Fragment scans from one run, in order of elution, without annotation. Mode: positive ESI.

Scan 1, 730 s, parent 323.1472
323.144 100
321.200 11
321.170 9
321.143 7
321.086 6
309.175 8
266.120 7
251.063 6
247.033 7
243.889 11
236.935 7
215.022 6
209.077 7
207.130 6
191.105 7
187.031 6
186.990 6
138.067 6
123.039 11
122.068 6
116.971 7
83.087 8

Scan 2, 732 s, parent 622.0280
622.029 60
620.490 40
619.492 100
618.940 6
618.526 7
601.473 5
593.278 7
563.283 5
561.287 12
505.218 5
498.423 7
497.465 5
461.229 5
446.214 8
432.191 10
431.185 6
393.985 7
363.174 8
321.248 10
236.232 6
175.150 7
95.085 6

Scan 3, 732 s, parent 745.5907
745.585 100
743.567 83
743.390 26
742.568 27
731.773 25
675.532 24
610.433 25
421.312 23
383.284 29
353.249 29
329.159 30
292.302 22
279.211 23
243.172 23
191.109 69
184.073 99
175.143 26
163.112 22
151.073 29
145.106 24
135.120 24
106.136 23

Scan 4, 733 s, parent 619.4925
619.490 100
617.487 14
600.521 4
599.531 4
562.291 5
561.286 6
461.243 8
446.204 5
445.242 5
432.200 5
431.183 5
396.961 5
321.239 4
317.210 4
317.060 4
303.169 4
161.134 12
149.131 5
135.117 4
121.095 4
119.088 7
115.052 6

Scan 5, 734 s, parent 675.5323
675.532 100
673.590 2
673.501 32
673.354 3
672.545 3
672.503 2
658.535 4
657.517 12
479.343 3
348.079 2
341.293 2
335.226 7
310.275 2
304.238 2
283.280 3
282.280 3
264.268 6
262.254 2
250.247 3
198.081 2
123.042 2
109.098 3

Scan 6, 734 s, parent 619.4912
619.492 100
617.490 49
617.222 21
616.476 26
562.291 22
561.286 37
540.002 22
455.977 19
446.204 20
433.237 22
417.225 17
396.430 20
313.240 23
291.213 17
253.142 19
203.178 17
173.135 23
147.116 17
125.095 30
123.118 32
121.105 17
117.093 17

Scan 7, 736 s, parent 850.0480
850.047 19
847.665 5
847.452 6
809.010 9
808.113 5
808.003 100
805.594 8
688.555 5
647.436 5
625.488 6
621.666 4
443.220 4
380.189 5
369.190 5
337.947 5
319.931 6
300.259 6
195.102 4
184.074 11
175.993 5
161.131 7
135.116 7

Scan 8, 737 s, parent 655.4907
655.490 100
653.665 19
653.424 6
653.387 5
652.652 17
365.099 4
355.285 4
349.267 5
335.248 5
319.221 5
301.293 4
284.293 13
283.118 5
282.278 7
266.289 5
238.250 5
237.112 8
171.014 5
163.112 5
137.009 6
121.100 7
105.071 8

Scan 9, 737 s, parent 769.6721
769.674 100
767.511 36
766.721 10
727.365 7
605.488 9
588.503 7
587.510 12
519.287 14
335.254 9
327.290 22
308.295 8
261.220 11
229.002 20
215.987 8
213.005 14
199.004 8
195.993 9
194.994 23
182.997 10
180.980 25
179.000 45
164.987 10

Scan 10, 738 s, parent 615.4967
615.503 100
613.551 10
613.451 9
613.282 22
598.485 11
597.491 10
425.257 9
393.260 8
337.274 17
321.249 9
259.078 10
243.214 8
201.164 14
191.187 9
189.164 15
163.156 12
145.104 8
143.087 8
135.116 20
125.095 8
121.100 19
119.085 13

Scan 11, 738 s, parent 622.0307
622.027 100
619.475 9
619.407 5
563.303 5
561.291 14
539.998 6
498.423 7
497.421 30
461.232 6
460.223 11
432.205 6
421.263 5
416.168 5
368.391 5
367.248 9
331.953 5
322.207 5
313.273 10
293.213 8
292.928 5
175.150 5
95.087 7

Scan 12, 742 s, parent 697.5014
697.502 100
695.730 6
695.689 8
695.558 7
695.439 5
694.621 5
680.495 7
679.484 19
470.369 5
393.188 5
371.413 4
349.278 6
344.227 5
343.226 13
331.261 7
328.323 5
301.294 5
300.289 7
282.279 6
255.131 4
177.118 4
137.061 6

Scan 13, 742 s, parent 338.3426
338.344 100
321.317 12
309.107 5
303.298 6
279.095 5
268.272 5
244.060 6
236.880 5
207.129 5
156.145 5
149.132 9
135.117 9
125.021 6
123.041 10
105.071 5
98.104 5
97.100 6
93.065 7
91.053 5
86.061 5
81.072 6
77.046 6

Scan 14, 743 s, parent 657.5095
657.509 100
655.615 10
655.488 25
655.435 13
655.416 11
655.327 12
654.642 48
654.446 11
654.370 12
653.676 9
558.139 9
527.292 9
477.946 10
469.371 12
337.272 9
304.241 21
303.234 20
275.237 12
268.268 13
251.131 11
211.148 9
197.077 11

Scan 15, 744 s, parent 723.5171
723.516 100
721.563 3
721.490 4
721.344 5
720.544 3
720.474 2
707.518 2
706.511 16
705.804 3
705.504 27
685.458 3
469.362 3
428.291 3
427.275 4
372.260 3
371.258 4
371.222 3
291.204 2
273.188 2
204.102 2
165.126 2
123.044 2

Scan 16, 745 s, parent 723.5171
723.521 100
721.547 3
721.476 3
721.418 2
721.363 2
720.504 6
707.522 4
706.512 12
705.506 25
685.434 2
464.451 2
445.299 4
427.288 3
413.348 2
405.296 2
375.249 2
372.261 2
371.260 9
369.187 2
357.361 2
335.262 3
331.266 2

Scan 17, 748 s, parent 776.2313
694.000 15
503.104 13
446.118 17
445.122 43
429.091 17
373.100 13
372.104 16
371.102 100
359.029 23
356.075 23
355.070 80
341.013 12
300.063 12
299.063 40
285.011 37
281.051 39
266.998 31
265.017 12
225.044 40
223.064 39
221.084 11
207.033 23

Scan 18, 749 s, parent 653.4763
653.472 100
651.647 6
651.453 5
651.386 8
651.356 9
650.649 17
634.643 6
632.628 6
506.223 5
396.426 6
373.238 13
338.275 5
337.269 6
317.207 16
285.298 6
284.295 6
283.286 5
282.279 6
266.288 9
265.269 13
264.268 14
250.247 5

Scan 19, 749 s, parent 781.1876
781.184 100
779.565 17
779.483 11
778.535 28
777.595 18
777.557 22
736.049 11
695.001 12
693.999 26
506.108 13
446.123 10
372.109 21
371.103 21
363.181 14
299.066 15
285.007 13
264.275 12
191.107 14
177.164 12
151.076 16
117.068 10
95.082 13

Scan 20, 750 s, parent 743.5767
743.578 100
741.651 19
741.614 16
740.559 21
574.491 20
356.085 15
299.064 18
282.279 18
270.155 17
213.167 16
201.160 21
185.128 22
184.073 16
151.073 24
149.049 17
147.120 15
145.100 16
137.134 16
137.055 15
121.101 25
109.104 16
81.069 16

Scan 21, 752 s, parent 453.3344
453.335 100
451.228 6
450.409 8
411.114 5
391.219 3
335.146 4
283.114 6
273.182 3
268.133 4
243.135 4
188.039 7
187.036 63
184.887 3
177.122 3
159.082 4
152.067 4
137.059 3
134.062 3
131.073 5
123.066 3
119.049 3
98.097 3

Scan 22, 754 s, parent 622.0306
622.028 100
620.489 10
619.495 19
619.286 8
599.765 7
562.281 9
561.290 15
540.002 11
505.232 10
497.425 17
473.236 8
433.241 7
393.963 8
368.390 7
365.151 8
341.304 20
315.191 12
269.937 8
261.224 16
151.148 7
149.131 8
109.103 7

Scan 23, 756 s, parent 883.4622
883.461 100
881.745 2
881.506 2
879.456 3
864.470 2
844.000 2
637.485 3
607.252 2
606.244 10
605.237 35
357.253 2
330.020 3
329.027 19
323.201 5
323.041 3
289.000 3
272.983 3
270.986 12
233.181 2
198.962 3
125.940 2
121.101 2

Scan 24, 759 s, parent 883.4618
883.461 100
880.782 1
655.490 1
637.479 1
613.477 3
608.240 3
607.248 4
606.242 14
605.236 28
445.256 1
330.033 1
329.030 11
323.197 6
289.000 3
286.979 2
270.983 8
210.965 1
198.963 3
168.952 1
167.066 1
123.043 1
117.087 1

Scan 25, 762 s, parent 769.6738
769.676 100
767.536 6
767.499 7
766.732 5
435.291 8
357.155 5
335.224 6
229.002 25
216.972 6
214.984 10
213.008 13
211.995 8
210.993 9
198.995 8
197.011 20
196.973 8
195.999 5
194.996 22
180.981 23
179.999 9
179.002 47
164.985 14

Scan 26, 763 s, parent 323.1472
323.146 100
321.240 14
321.208 16
321.168 11
321.150 10
305.212 7
280.931 7
265.110 8
261.905 10
251.125 8
249.110 10
237.113 10
231.904 8
219.105 9
210.880 8
181.085 8
179.072 11
177.049 7
169.052 11
169.027 9
164.983 7
153.051 6

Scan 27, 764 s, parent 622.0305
622.027 100
620.511 7
620.451 11
619.611 7
619.516 9
619.442 7
619.288 7
618.489 6
562.282 7
561.288 18
558.016 6
505.224 6
497.430 7
473.230 6
461.238 6
447.213 8
368.390 8
315.192 6
313.274 7
245.942 8
243.210 7
123.040 6

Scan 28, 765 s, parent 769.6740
769.676 100
767.574 10
767.535 8
767.380 10
379.769 8
263.100 8
251.124 9
230.002 12
229.001 15
214.983 11
213.007 11
210.992 30
198.988 18
197.013 29
195.993 9
194.995 31
182.995 8
181.002 17
180.980 38
180.003 11
179.001 89
164.985 26

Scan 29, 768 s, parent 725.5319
725.535 100
723.543 3
722.701 2
722.483 2
709.533 2
708.523 19
707.521 44
445.297 3
428.291 2
427.286 5
405.306 2
372.260 3
371.257 5
337.274 2
181.084 2

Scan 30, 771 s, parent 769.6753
769.673 100
767.597 13
767.565 13
767.512 7
766.751 7
281.102 9
231.005 11
229.999 7
229.003 16
214.988 10
213.005 18
210.991 26
198.990 9
197.011 23
196.973 13
194.996 23
181.003 9
180.981 13
180.001 10
179.000 62
166.983 14
164.988 13

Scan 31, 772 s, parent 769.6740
769.675 100
767.572 7
767.450 7
766.732 12
754.564 9
449.296 6
231.010 7
229.001 21
214.987 11
213.010 16
210.990 19
198.998 9
197.976 8
197.011 19
196.980 8
194.995 42
180.982 11
180.004 19
179.000 54
166.983 6
164.986 24
123.041 6

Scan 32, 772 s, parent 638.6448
638.645 100
636.627 9
636.502 9
636.320 24
635.325 28
621.649 10
619.629 8
561.291 13
463.362 16
462.229 9
445.221 8
382.402 8
378.409 8
364.393 14
303.713 7
282.279 8
269.273 10
268.268 8
251.260 8
250.258 9
123.040 10
109.100 7

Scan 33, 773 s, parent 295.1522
295.156 100
293.209 8
293.174 30
293.142 9
277.219 10
238.150 7
237.110 32
236.101 8
235.128 19
235.096 10
233.166 7
214.092 9
210.224 7
195.103 10
181.083 12
179.102 9
164.074 8
123.040 28
119.084 7
111.008 7
95.088 8
90.979 10

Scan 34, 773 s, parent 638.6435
638.643 100
636.622 21
636.494 11
636.325 47
635.510 14
635.321 60
620.626 31
563.298 11
562.299 11
561.282 26
461.238 17
460.227 13
445.196 10
397.441 11
383.401 12
382.398 19
369.400 10
364.396 28
336.363 10
298.308 11
254.252 15
236.238 11

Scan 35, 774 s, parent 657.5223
657.524 100
655.665 16
655.595 8
655.555 9
655.494 12
655.316 10
654.638 22
602.524 4
601.531 4
317.215 5
314.318 3
311.147 4
286.277 6
272.255 4
268.262 7
237.107 5
197.077 6
191.101 4
181.082 4
177.098 4
122.033 4
109.105 4

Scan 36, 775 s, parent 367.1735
367.176 100
365.246 17
365.190 28
365.143 33
365.105 24
350.351 15
335.146 15
327.184 15
323.137 16
293.138 38
252.101 15
237.110 27
235.118 15
197.075 16
193.080 18
183.070 20
181.088 21
176.114 15
137.059 39
123.041 25
109.064 17
101.074 15

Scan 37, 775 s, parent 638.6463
638.648 100
636.634 18
636.323 59
635.317 35
620.632 23
618.619 12
474.217 11
460.225 12
432.210 11
396.419 13
392.435 13
382.405 27
364.404 18
350.367 11
282.275 11
268.260 13
254.249 12
250.254 19
236.237 15
221.079 10
181.082 12
95.085 11

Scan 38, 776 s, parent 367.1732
367.177 100
365.200 53
365.157 56
293.128 14
276.108 14
254.113 15
237.111 30
212.067 14
209.083 18
203.050 15
195.107 12
193.083 22
191.101 24
190.100 15
181.084 23
169.050 12
163.072 13
143.163 13
139.075 16
137.056 34
124.047 25
123.042 64

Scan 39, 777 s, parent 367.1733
367.171 78
365.198 51
365.150 38
365.121 34
333.157 20
311.151 21
279.134 25
237.111 100
224.090 34
207.069 32
192.080 24
183.071 24
179.102 27
165.053 19
155.064 20
137.059 43
123.042 49
121.061 22
109.025 22
95.081 34
91.044 25
81.070 26

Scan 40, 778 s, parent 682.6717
682.677 100
680.693 45
679.678 17
664.653 10
661.672 16
661.534 12
481.367 7
331.260 10
310.320 12
300.291 10
296.294 12
294.323 10
283.159 6
282.283 9
278.290 8
269.123 7
264.266 22
252.267 7
197.081 9
123.082 7
109.100 8
83.088 12

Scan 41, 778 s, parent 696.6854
696.682 100
694.725 16
694.681 19
694.627 8
693.683 11
693.612 11
693.532 7
693.432 8
675.581 7
636.463 14
635.475 7
411.409 7
397.187 8
329.159 7
328.315 9
310.313 9
309.127 8
293.301 8
282.276 8
264.260 18
189.171 7
81.071 10

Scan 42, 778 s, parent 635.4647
635.463 100
633.524 8
633.460 8
633.315 8
620.640 24
564.299 7
563.302 8
561.279 7
462.240 12
461.234 11
392.306 7
382.409 17
378.411 25
368.388 7
364.398 25
351.137 9
282.281 10
268.265 8
266.288 11
254.251 10
250.254 25
236.233 7

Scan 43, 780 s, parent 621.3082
621.305 100
619.464 14
619.290 7
561.281 8
540.014 7
533.279 7
505.335 6
505.223 7
477.993 12
475.996 7
461.239 7
460.230 20
446.243 6
433.228 7
431.226 5
431.185 6
417.190 6
329.169 6
311.291 7
311.179 7
225.935 5
131.120 6

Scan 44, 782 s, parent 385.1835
385.180 100
383.328 34
383.202 35
383.168 56
295.156 18
255.117 15
253.135 16
238.112 24
237.111 38
235.106 20
223.096 17
212.040 18
201.149 15
198.079 20
193.091 15
181.084 31
179.075 22
161.015 16
139.071 20
137.056 52
123.041 64
121.063 32

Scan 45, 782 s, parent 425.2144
425.212 100
423.315 19
423.197 55
395.067 19
366.227 14
366.189 16
315.155 16
293.140 15
290.791 13
277.141 16
237.115 27
223.097 18
211.102 30
205.190 18
181.082 13
177.092 14
165.091 23
163.071 16
141.016 13
137.058 31
123.042 56
82.946 16

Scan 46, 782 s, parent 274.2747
274.277 100
256.262 8
255.121 4
247.082 3
215.042 7
212.237 4
208.919 6
135.930 7
106.089 6
99.046 6
97.063 8

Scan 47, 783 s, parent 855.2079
855.204 100
447.115 5
445.127 9
431.087 5
430.094 6
429.086 5
374.091 5
373.104 15
372.103 7
371.102 26
362.024 5
358.071 8
357.069 14
356.074 18
355.069 23
301.064 6
300.061 5
299.062 8
286.014 6
285.011 5
225.042 8
223.066 9

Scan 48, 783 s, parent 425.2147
425.212 100
423.369 12
423.232 45
423.196 48
389.307 17
349.186 16
321.131 11
295.152 15
263.204 11
256.968 11
225.083 13
223.098 13
205.083 19
193.084 18
181.086 14
165.089 11
163.073 21
137.062 25
133.064 11
123.044 13
121.064 16
106.950 11

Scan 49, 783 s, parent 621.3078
621.307 100
619.481 7
619.300 13
618.432 9
596.122 6
561.288 30
505.223 7
488.249 6
462.239 7
461.234 21
460.215 10
459.207 7
455.995 6
405.227 6
369.392 8
368.388 7
331.950 8
307.154 8
228.918 6
175.126 6
169.126 6
93.073 8

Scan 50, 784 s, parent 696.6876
696.682 100
694.700 19
694.674 19
693.694 14
675.612 13
537.337 9
405.204 9
328.315 12
310.306 10
301.294 13
300.290 21
299.062 9
294.321 9
293.312 8
284.291 16
283.279 11
279.155 14
264.268 28
253.110 11
197.196 10
193.161 12
123.119 10

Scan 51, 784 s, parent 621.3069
621.307 100
618.478 7
593.283 8
562.291 13
561.283 21
558.010 6
533.253 6
505.226 6
461.229 7
460.228 14
447.207 7
419.215 7
417.200 6
393.259 6
329.159 6
290.924 7
279.120 6
211.105 6
209.078 7
204.985 6
177.088 7
123.118 6

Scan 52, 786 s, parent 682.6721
682.676 100
680.673 43
680.538 12
680.476 10
679.683 30
331.261 22
323.151 11
314.298 11
295.154 13
294.309 12
286.276 21
282.278 26
281.263 12
270.275 10
268.264 15
265.272 13
264.271 12
255.115 11
197.088 10
137.056 13
83.084 12
81.069 12

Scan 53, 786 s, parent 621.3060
621.303 100
619.561 11
619.486 9
619.442 12
618.544 10
593.281 16
574.337 13
561.282 26
540.004 15
533.251 13
475.992 13
474.241 12
461.231 19
460.226 15
447.219 13
446.214 33
445.241 10
445.203 21
350.379 10
256.269 11
205.928 11
197.083 9

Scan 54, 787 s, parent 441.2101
441.205 100
439.224 64
422.379 20
393.243 18
379.211 14
295.138 15
280.076 14
255.919 15
252.131 23
251.123 27
237.110 27
235.125 20
211.101 16
178.094 20
177.092 15
167.063 16
165.052 15
137.056 45
135.082 15
123.043 98
122.038 14
115.964 15

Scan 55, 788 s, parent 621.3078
621.310 100
618.519 6
618.414 7
603.531 8
593.287 6
562.303 7
561.291 21
540.012 8
505.256 7
461.236 12
447.265 7
446.207 19
443.354 7
441.074 6
433.239 7
337.270 15
307.177 11
307.155 10
290.933 7
282.270 7
181.082 7
121.061 6

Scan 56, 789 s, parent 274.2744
274.277 100
270.873 6
257.124 5
255.254 3
247.909 5
243.055 4
233.827 3
229.982 5
215.035 9
202.082 8
196.149 8
195.174 5
191.114 5
177.163 3
141.052 5
126.044 2
118.965 6
114.033 5
106.087 11

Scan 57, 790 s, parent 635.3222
635.326 100
633.502 22
633.357 10
618.612 10
573.446 10
562.288 16
561.283 22
473.239 15
463.356 12
461.228 12
460.234 9
433.235 18
431.181 9
389.291 8
382.398 9
367.186 8
309.125 11
283.282 10
268.266 19
264.270 11
250.256 8
137.132 9

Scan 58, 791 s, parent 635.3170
635.322 100
633.520 9
633.470 26
633.353 17
633.157 25
625.532 10
620.642 13
618.622 10
561.289 15
506.238 14
448.224 9
447.210 9
434.229 10
433.259 10
382.404 13
354.310 9
341.158 9
282.282 20
268.262 11
264.271 10
250.255 25
87.044 9

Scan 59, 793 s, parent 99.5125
97.010 37
96.027 6
88.004 100
81.057 11

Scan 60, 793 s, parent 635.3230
635.324 100
633.460 10
633.143 12
632.361 9
620.643 13
564.312 10
561.289 20
461.237 8
460.226 8
396.429 8
382.404 8
373.242 7
368.392 7
349.204 8
307.149 7
295.108 7
268.268 16
256.265 9
252.267 11
237.245 8
236.237 11
83.085 11

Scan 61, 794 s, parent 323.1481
323.149 100
321.216 8
321.168 9
279.982 8
265.109 9
261.882 7
261.194 8
259.125 6
249.097 7
243.884 5
237.115 6
236.131 7
179.045 6
154.057 6
145.962 7
131.072 7
124.047 5
123.079 6
123.041 8
109.063 6
97.099 6
85.063 6

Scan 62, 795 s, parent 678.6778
678.668 52
676.665 22
676.531 21
675.535 16
660.660 27
479.350 18
394.410 17
381.190 14
378.412 16
368.392 14
294.315 19
284.311 21
282.274 36
278.291 13
265.276 16
265.251 14
264.271 100
262.252 31
250.251 13
236.234 24
145.103 16
107.082 15

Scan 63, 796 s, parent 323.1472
323.148 100
321.329 6
321.236 9
321.202 6
305.147 4
294.082 4
267.121 6
265.114 6
263.129 7
261.150 4
247.179 4
235.128 9
233.117 4
221.081 4
220.869 5
209.791 3
207.098 4
199.034 4
193.090 4
177.087 6
165.053 4
139.076 4

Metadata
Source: Citrus sinensis
MS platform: maXis 4G
Preparation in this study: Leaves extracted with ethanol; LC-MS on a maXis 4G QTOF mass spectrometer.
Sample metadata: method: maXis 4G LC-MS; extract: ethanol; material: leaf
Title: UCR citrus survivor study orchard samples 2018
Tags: citrus, greening, HLB, leaf, orchard, florida
